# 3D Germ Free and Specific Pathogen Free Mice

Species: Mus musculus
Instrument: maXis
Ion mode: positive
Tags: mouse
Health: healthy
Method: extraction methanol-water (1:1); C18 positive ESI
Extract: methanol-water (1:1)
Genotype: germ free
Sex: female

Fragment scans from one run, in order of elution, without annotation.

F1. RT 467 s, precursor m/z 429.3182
  105.0367,0.04
  109.1133,0.03
  157.0002,0.03
  165.0590,0.03
  167.1367,0.03
  169.0541,0.04
  172.0369,0.03
  177.9533,0.03
  183.0058,0.03
  192.0647,0.03
  197.0583,0.04
  219.0718,0.02
  231.0380,0.04
  235.1442,0.03
  247.1388,0.04
  255.0417,0.02
  274.1024,0.03
  299.0215,0.03
  302.1750,0.03
  307.3177,0.04
  312.1666,0.02
  331.2250,0.03
  340.2946,0.04
  355.2119,0.03
  387.2255,0.03
  393.1508,0.03
  395.7406,0.04
  429.3186,1.00

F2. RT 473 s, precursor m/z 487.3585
  96.0903,0.13
  107.0857,0.10
  123.0824,0.09
  178.1281,0.14
  194.0751,0.12
  209.0872,0.08
  210.1089,0.09
  227.0844,0.08
  247.0571,0.12
  247.1727,0.11
  253.9566,0.09
  267.0133,0.13
  273.1057,0.09
  275.1396,0.11
  285.1305,0.15
  293.1718,0.09
  304.1195,0.09
  311.1799,0.20
  351.2476,0.13
  360.8216,0.12
  366.2148,0.12
  383.1479,0.13
  394.0019,0.08
  415.2000,0.09
  419.1628,0.13
  426.7750,0.11
  484.3075,0.11
  487.3585,1.00

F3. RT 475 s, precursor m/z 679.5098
  154.2031,0.06
  184.0733,0.11
  207.0602,0.06
  216.9262,0.04
  223.0854,0.05
  347.2080,0.04
  349.2295,0.04
  350.2672,0.08
  350.8143,0.05
  351.1754,0.04
  351.2512,1.00
  351.9583,0.06
  352.2546,0.28
  353.2560,0.12
  356.1625,0.04
  387.1952,0.05
  407.2392,0.04

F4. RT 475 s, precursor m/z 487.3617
  86.0957,0.09
  89.0590,0.10
  109.1008,0.06
  148.0332,0.08
  165.1151,0.09
  176.0596,0.07
  180.1103,0.09
  184.0991,0.07
  194.1003,0.08
  210.9629,0.07
  217.0989,0.07
  221.0769,0.08
  225.0701,0.08
  230.1293,0.06
  256.2652,0.10
  269.2466,0.08
  296.9897,0.09
  343.2048,0.09
  371.1504,0.07
  379.1665,0.08
  387.1353,0.08
  390.7577,0.06
  409.1268,0.07
  418.4554,0.06
  445.0316,0.07
  445.2443,0.07
  451.0949,0.08
  487.3606,1.00

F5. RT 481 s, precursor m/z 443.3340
  127.0753,0.08
  138.0986,0.06
  139.0744,0.07
  160.9527,0.09
  162.9486,0.05
  173.1311,0.06
  184.0749,0.06
  189.0626,0.07
  199.0276,0.05
  199.8811,0.09
  210.1611,0.05
  211.0987,0.07
  253.2258,0.06
  255.1210,0.08
  317.2127,0.06
  332.3329,0.07
  333.0835,0.09
  360.0561,0.06
  361.3208,0.06
  370.1021,0.05
  377.2623,0.05
  385.1473,0.04
  399.2203,0.05
  417.1798,0.08
  431.9079,0.04
  440.2808,0.06
  441.3367,0.04
  443.3346,1.00

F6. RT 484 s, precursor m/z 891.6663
  109.0342,0.05
  149.0602,0.05
  163.0396,0.05
  184.0730,0.08
  301.1144,0.05
  325.1277,0.05
  359.3692,0.04
  377.1172,0.07
  377.2695,0.08
  377.3340,0.05
  379.0150,0.06
  425.2167,0.06
  438.2842,0.05
  476.7080,0.05
  498.0258,0.04
  499.0733,0.05
  531.3715,0.05
  532.2883,0.05
  537.0608,0.06
  537.3929,1.00
  538.3951,0.44
  539.3927,0.09
  540.3306,0.05
  540.3903,0.07
  571.3624,0.05
  710.4447,0.05
  720.4673,0.05
  777.5756,0.04

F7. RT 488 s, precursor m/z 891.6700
  184.0721,0.06
  377.2638,0.08
  537.3938,1.00
  538.3998,0.48
  539.3943,0.12
  540.4084,0.05

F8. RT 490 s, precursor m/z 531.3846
  97.1023,0.20
  127.1133,0.20
  137.1424,0.11
  143.0174,0.27
  161.0231,0.13
  176.0648,0.15
  181.1602,0.14
  183.0621,0.17
  187.0969,0.17
  189.0734,0.12
  209.1219,0.14
  221.1183,0.19
  247.2073,0.13
  260.1685,0.12
  267.0850,0.13
  269.2204,0.18
  271.0435,0.17
  311.2573,0.15
  320.2147,0.14
  329.2234,0.26
  329.2595,0.12
  361.2185,0.18
  375.2516,0.14
  515.3784,0.12
  516.8281,0.12
  528.3430,0.15
  529.3440,0.13
  531.3878,1.00

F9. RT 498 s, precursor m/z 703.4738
  89.9994,0.09
  119.0840,0.09
  184.0730,0.55
  185.0739,0.11
  187.0750,0.09
  190.1078,0.11
  204.0930,0.10
  252.1447,0.11
  310.7698,0.11
  314.2205,0.12
  324.2073,0.10
  331.2283,0.11
  334.1468,0.11
  337.1574,0.11
  347.2487,0.12
  348.2830,0.10
  374.2910,0.09
  379.2203,0.12
  387.1388,0.13
  405.3035,0.13
  428.2505,0.13
  477.2682,0.11
  497.2632,0.11
  591.3920,0.12
  602.9484,0.12
  689.1118,0.10
  701.4648,0.13
  703.4753,1.00

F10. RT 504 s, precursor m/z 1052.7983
  98.0330,0.07
  221.1389,0.08
  331.1994,0.09
  341.3108,0.07
  353.2609,0.09
  389.0933,0.07
  429.9722,0.07
  435.3432,0.07
  436.2769,0.08
  442.1510,0.09
  453.3818,0.08
  496.9933,0.07
  521.0122,0.08
  524.3661,0.08
  534.3181,0.07
  536.3192,0.09
  536.9219,0.10
  537.3968,1.00
  538.3955,0.46
  539.3928,0.16
  539.4999,0.07
  612.8394,0.07
  663.0887,0.08
  715.4561,0.08
  718.3888,0.08
  721.4236,0.08
  850.6920,0.07
  1050.2212,0.08

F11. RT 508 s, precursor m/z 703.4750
  119.0581,0.04
  125.0975,0.06
  144.0407,0.05
  174.0580,0.04
  184.0739,0.25
  187.1431,0.05
  235.1347,0.04
  268.1320,0.05
  275.1925,0.04
  353.2047,0.05
  371.1669,0.07
  373.0176,0.05
  373.2134,0.23
  374.2138,0.11
  374.2975,0.06
  378.3443,0.06
  391.2455,0.11
  391.2803,0.05
  392.2521,0.05
  407.2190,0.04
  457.2501,0.06
  517.3793,0.04
  561.3952,0.05
  657.3118,0.04
  700.3666,0.04
  700.4745,0.06
  701.4540,0.21
  703.4760,1.00

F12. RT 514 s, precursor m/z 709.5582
  125.0044,0.09
  155.1378,0.10
  216.0549,0.09
  227.0880,0.09
  240.9192,0.09
  276.1205,0.10
  349.1116,0.09
  349.2216,0.13
  349.2622,0.21
  350.2110,0.16
  350.7329,0.10
  351.2495,0.23
  352.2534,0.13
  353.2664,1.00
  354.0727,0.09
  354.2654,0.39
  357.1653,0.10
  379.2831,0.60
  379.3441,0.11
  380.2839,0.21
  487.2968,0.09
  524.4060,0.10
  534.3786,0.10
  552.2961,0.09
  565.2556,0.10
  655.4236,0.09
  706.4880,0.11
  707.4852,0.19
